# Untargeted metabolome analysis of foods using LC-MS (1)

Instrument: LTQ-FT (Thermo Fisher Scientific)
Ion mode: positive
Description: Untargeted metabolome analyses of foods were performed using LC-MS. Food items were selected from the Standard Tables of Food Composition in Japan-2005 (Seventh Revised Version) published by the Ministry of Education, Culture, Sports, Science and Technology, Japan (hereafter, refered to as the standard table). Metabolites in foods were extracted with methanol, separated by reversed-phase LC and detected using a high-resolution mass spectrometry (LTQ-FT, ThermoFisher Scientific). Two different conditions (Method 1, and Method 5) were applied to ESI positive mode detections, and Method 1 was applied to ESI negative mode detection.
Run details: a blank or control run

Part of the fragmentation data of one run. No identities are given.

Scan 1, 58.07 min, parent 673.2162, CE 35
{"mass": [655.182, 599.872, 627.371, 654.122, 651.856, 552.898, 527.541, 613.907, 637.352, 572.322, 609.050, 631.462], "int": [100, 67, 50, 36, 31, 28, 22, 13, 12, 11, 7, 5]}

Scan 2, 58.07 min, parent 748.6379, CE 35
{"mass": [727.664, 354.384, 581.677], "int": [100, 14, 10]}

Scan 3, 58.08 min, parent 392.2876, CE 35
{"mass": [374.063, 149.030, 279.905, 357.176, 279.080, 375.055, 166.847, 343.367, 167.977, 150.005, 348.307, 146.910, 347.011, 370.101, 121.040, 261.166, 325.223, 171.003, 161.046, 261.977, 270.328, 319.053, 259.946, 195.123, 221.096, 358.344, 361.324, 373.115, 114.842, 191.148, 287.352, 147.840, 295.163, 152.819, 139.965, 269.173], "int": [100, 100, 67, 61, 37, 32, 32, 29, 24, 21, 17, 16, 14, 13, 13, 12, 12, 12, 11, 11, 11, 9, 9, 9, 9, 9, 8, 8, 7, 7, 7, 7, 6, 6, 6, 6]}

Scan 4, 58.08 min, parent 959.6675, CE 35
{"mass": [944.278, 373.007, 326.488], "int": [100, 25, 20]}

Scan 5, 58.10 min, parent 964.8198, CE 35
{"mass": [901.571, 874.368, 580.178, 919.753, 802.748, 900.321, 908.802], "int": [100, 90, 83, 75, 61, 20, 14]}

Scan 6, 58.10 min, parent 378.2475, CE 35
{"mass": [343.011, 361.203, 288.948, 360.158, 144.835, 330.091, 332.096, 354.847, 129.124, 155.122, 160.926, 181.130, 329.407, 336.935, 193.091, 230.185, 350.135, 269.212, 150.990, 106.960, 169.125, 139.068], "int": [100, 71, 54, 53, 42, 24, 22, 20, 19, 19, 18, 14, 14, 13, 13, 11, 11, 8, 8, 7, 6, 5]}

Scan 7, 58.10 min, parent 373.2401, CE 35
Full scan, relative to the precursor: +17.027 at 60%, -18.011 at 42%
{"mass": [355.157, 337.168, 281.257, 259.077, 174.993, 332.074, 324.400, 313.843, 349.787, 170.917, 243.067, 309.153, 329.221, 356.172, 366.139, 137.083, 326.016, 196.890, 181.944, 245.249, 247.116, 244.218, 109.077, 309.887, 342.232, 186.947], "int": [100, 48, 19, 17, 15, 13, 12, 12, 10, 8, 7, 6, 6, 5, 5, 5, 5, 5, 3, 3, 3, 3, 3, 3, 3, 2]}

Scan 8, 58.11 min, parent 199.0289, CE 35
{"mass": [181.033, 157.956, 157.045, 97.039, 141.090, 82.944, 139.118, 121.076, 92.969, 86.061, 112.987, 127.038, 128.107, 95.052, 153.102, 170.927, 122.973, 176.141, 108.989, 99.113], "int": [100, 73, 50, 43, 31, 24, 21, 21, 15, 14, 14, 13, 13, 11, 10, 7, 6, 6, 5, 5]}

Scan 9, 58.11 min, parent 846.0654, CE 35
{"mass": [691.517, 837.270, 401.254, 485.553, 827.180], "int": [100, 69, 55, 27, 8]}

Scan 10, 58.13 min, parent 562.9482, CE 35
{"mass": [544.079, 508.249, 494.999, 527.031, 545.218, 253.206, 313.325, 183.797, 216.084, 434.146, 302.871, 265.303, 484.930, 518.027, 448.182, 517.189, 521.000, 500.312], "int": [100, 96, 67, 63, 40, 29, 23, 20, 18, 18, 13, 13, 9, 9, 9, 8, 6, 6]}

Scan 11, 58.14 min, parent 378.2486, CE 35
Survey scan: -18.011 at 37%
{"mass": [360.321, 361.137, 343.238, 144.820, 336.880, 136.959, 329.066, 150.923, 242.965, 157.010, 289.205, 230.914, 347.189, 332.322, 185.094, 135.136, 305.319, 154.856, 351.355, 165.127, 320.268, 167.133, 185.923, 131.025, 221.272, 257.183, 308.040, 317.852, 194.900, 315.209, 349.754, 304.311, 259.145, 307.196, 169.046, 189.135], "int": [100, 96, 30, 28, 21, 20, 17, 16, 15, 12, 11, 11, 10, 10, 10, 10, 7, 7, 6, 6, 6, 5, 5, 5, 5, 5, 5, 5, 5, 4, 4, 4, 3, 3, 3, 3]}

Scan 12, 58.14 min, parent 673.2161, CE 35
{"mass": [655.108, 565.103, 649.977, 637.068, 519.152, 620.425, 610.058, 437.175], "int": [100, 27, 25, 20, 9, 7, 4, 3]}

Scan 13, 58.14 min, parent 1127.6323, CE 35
{"mass": [963.996, 684.150, 1066.343], "int": [100, 91, 56]}

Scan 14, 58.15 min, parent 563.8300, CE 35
{"mass": [535.578, 499.265, 475.181, 283.326, 545.265, 548.179, 257.169, 517.930], "int": [100, 63, 60, 44, 37, 35, 29, 22]}

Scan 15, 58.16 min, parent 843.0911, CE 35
{"mass": [832.075, 824.104, 805.445, 834.927, 819.936, 826.195, 824.751, 799.292, 528.196, 821.551, 250.222], "int": [100, 98, 87, 78, 60, 36, 32, 30, 18, 17, 14]}

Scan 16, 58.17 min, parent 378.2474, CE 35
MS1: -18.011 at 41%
{"mass": [342.425, 329.026, 361.329, 288.822, 343.330, 170.089, 304.315, 128.963, 290.335, 145.088, 196.083, 135.105, 266.931, 159.072, 319.358, 170.995, 282.909, 151.154, 127.053, 123.128, 351.021, 295.273, 279.786, 217.820, 155.167, 286.112, 157.169, 172.927, 185.047, 320.991, 239.187, 271.708, 283.764, 113.117, 187.112, 230.972], "int": [100, 56, 46, 36, 24, 17, 17, 16, 16, 15, 15, 15, 14, 13, 12, 12, 11, 11, 11, 11, 10, 10, 10, 9, 9, 9, 9, 9, 9, 8, 8, 7, 7, 6, 6, 6]}

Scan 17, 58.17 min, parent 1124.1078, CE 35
{"mass": [992.280, 680.212, 567.580, 328.800, 1102.004, 696.557, 1078.964, 648.763], "int": [100, 86, 86, 58, 46, 22, 17, 11]}

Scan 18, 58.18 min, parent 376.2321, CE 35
{"mass": [341.201, 359.028, 327.226, 335.026, 231.248, 311.094, 297.333, 192.937, 249.027, 223.156, 354.053, 259.039, 313.209, 305.316, 233.097, 229.131, 171.083, 156.938, 269.234, 345.203, 168.795, 285.035, 287.070, 338.161, 294.861, 339.720, 347.932, 331.290, 239.219, 265.017, 308.716, 194.957, 269.991, 209.876, 189.108, 301.181], "int": [100, 82, 77, 28, 19, 18, 14, 13, 8, 8, 8, 8, 8, 7, 7, 7, 7, 6, 6, 6, 6, 5, 5, 5, 5, 5, 5, 4, 4, 4, 4, 4, 4, 3, 3, 3]}

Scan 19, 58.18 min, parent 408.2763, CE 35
{"mass": [391.461, 398.748, 223.158, 217.273, 379.703, 373.027, 355.262, 393.183, 389.998, 331.991, 265.141, 214.064, 284.807, 363.068, 361.983], "int": [100, 77, 28, 28, 27, 22, 18, 17, 14, 12, 10, 9, 9, 8, 7]}

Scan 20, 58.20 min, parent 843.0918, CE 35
{"mass": [839.188, 788.290, 790.800, 823.188, 825.170, 812.849, 719.389, 714.962, 663.194], "int": [100, 90, 72, 61, 33, 27, 21, 17, 16]}

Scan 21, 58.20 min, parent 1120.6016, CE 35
{"mass": [1101.892, 1007.076, 387.639, 1076.953], "int": [100, 14, 11, 7]}

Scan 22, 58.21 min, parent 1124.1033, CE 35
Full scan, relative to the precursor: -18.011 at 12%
{"mass": [596.414], "int": [100]}

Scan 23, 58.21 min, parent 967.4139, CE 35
{"mass": [937.100, 283.156, 961.081, 909.769, 568.166, 949.232, 892.882, 386.210, 946.651], "int": [100, 63, 54, 51, 32, 25, 24, 8, 4]}

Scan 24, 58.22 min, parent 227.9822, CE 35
{"mass": [186.927, 209.000, 210.040, 207.092, 135.165, 181.197, 215.977], "int": [100, 5, 5, 4, 3, 2, 2]}

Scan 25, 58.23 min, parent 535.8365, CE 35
{"mass": [423.790, 517.417, 518.202, 336.229, 510.793, 266.105, 287.268, 377.927, 507.838, 494.046, 528.530, 442.988, 489.717, 499.756, 294.240, 441.457, 430.784, 502.894, 395.814, 506.770, 480.049, 482.187, 448.447, 492.568, 334.009, 521.049, 465.517, 376.444, 354.803, 518.935], "int": [100, 46, 27, 25, 23, 21, 19, 15, 14, 14, 14, 13, 12, 10, 10, 9, 7, 7, 7, 7, 7, 6, 6, 5, 5, 4, 4, 4, 3, 3]}

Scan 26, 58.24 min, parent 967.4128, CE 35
{"mass": [949.157, 949.953, 345.848, 632.385, 955.952, 611.627], "int": [100, 66, 60, 32, 29, 16]}

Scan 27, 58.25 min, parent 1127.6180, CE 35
{"mass": [357.361, 449.673], "int": [100, 78]}

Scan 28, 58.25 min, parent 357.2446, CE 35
{"mass": [339.270, 316.172, 287.971, 321.216, 290.272], "int": [100, 21, 7, 4, 2]}

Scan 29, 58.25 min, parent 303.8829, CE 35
{"mass": [262.895, 280.723, 283.345, 291.999, 218.921, 285.226], "int": [100, 23, 16, 6, 4, 3]}

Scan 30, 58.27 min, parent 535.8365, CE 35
{"mass": [424.007, 521.653, 311.878, 500.283, 517.473, 246.962, 377.978, 281.140, 490.124, 497.907, 518.771, 473.265, 396.026, 493.838, 421.227, 334.067, 468.200, 477.822, 377.166, 482.892, 495.013, 303.964, 435.073, 509.604], "int": [100, 64, 52, 45, 40, 38, 34, 28, 26, 26, 20, 19, 18, 17, 12, 11, 10, 10, 10, 10, 9, 7, 6, 5]}

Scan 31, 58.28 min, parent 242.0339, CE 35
{"mass": [200.835, 225.045, 231.866, 210.118, 182.002, 172.155, 133.832], "int": [100, 25, 9, 6, 5, 5, 3]}

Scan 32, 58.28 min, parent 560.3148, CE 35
{"mass": [541.857, 529.222, 482.519, 378.448, 547.817, 519.212, 514.371, 516.159, 522.987, 309.080, 542.966, 347.272, 416.253, 318.739, 409.776, 546.430, 459.006, 412.033, 501.201, 524.053], "int": [100, 61, 45, 42, 38, 37, 33, 30, 26, 20, 19, 16, 14, 14, 12, 8, 8, 6, 6, 4]}

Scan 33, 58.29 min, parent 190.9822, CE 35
{"mass": [149.909, 145.162, 180.916, 134.955, 168.116, 109.062, 129.080, 146.122, 115.108, 162.949], "int": [100, 20, 14, 10, 10, 9, 8, 4, 3, 3]}

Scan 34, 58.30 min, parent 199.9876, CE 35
{"mass": [158.915, 182.114, 83.106], "int": [100, 5, 3]}

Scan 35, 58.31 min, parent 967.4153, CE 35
{"mass": [719.685, 720.521, 387.968, 933.668], "int": [100, 96, 69, 48]}

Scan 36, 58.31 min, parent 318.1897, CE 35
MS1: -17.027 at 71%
{"mass": [300.988, 241.291, 300.049, 283.014, 156.816, 183.145, 168.994, 123.066, 213.182, 269.046, 187.154, 110.965, 295.069, 115.072, 127.087, 137.113, 152.925, 147.111], "int": [100, 17, 16, 15, 12, 11, 9, 8, 7, 6, 6, 5, 4, 3, 3, 3, 3, 2]}

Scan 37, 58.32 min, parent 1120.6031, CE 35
{"mass": [778.032, 994.828, 298.625], "int": [100, 61, 61]}

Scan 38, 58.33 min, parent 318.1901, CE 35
{"mass": [301.018, 156.829, 299.938, 282.971, 268.857, 154.887, 126.863, 97.062, 165.176, 215.030, 169.154, 254.997, 161.105, 141.025, 286.803, 224.950, 151.952, 276.790, 258.122, 243.067, 182.968, 262.322, 187.107, 237.188], "int": [100, 28, 16, 14, 9, 7, 7, 7, 6, 5, 5, 4, 4, 3, 3, 3, 3, 3, 3, 3, 2, 2, 2, 2]}

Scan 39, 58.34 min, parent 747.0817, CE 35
{"mass": [728.344, 695.362, 710.770, 733.702, 540.666], "int": [100, 68, 34, 32, 10]}

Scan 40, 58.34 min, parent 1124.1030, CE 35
{"mass": [802.000, 1076.112, 1044.328, 610.180, 812.775, 1085.551], "int": [100, 46, 37, 22, 13, 6]}
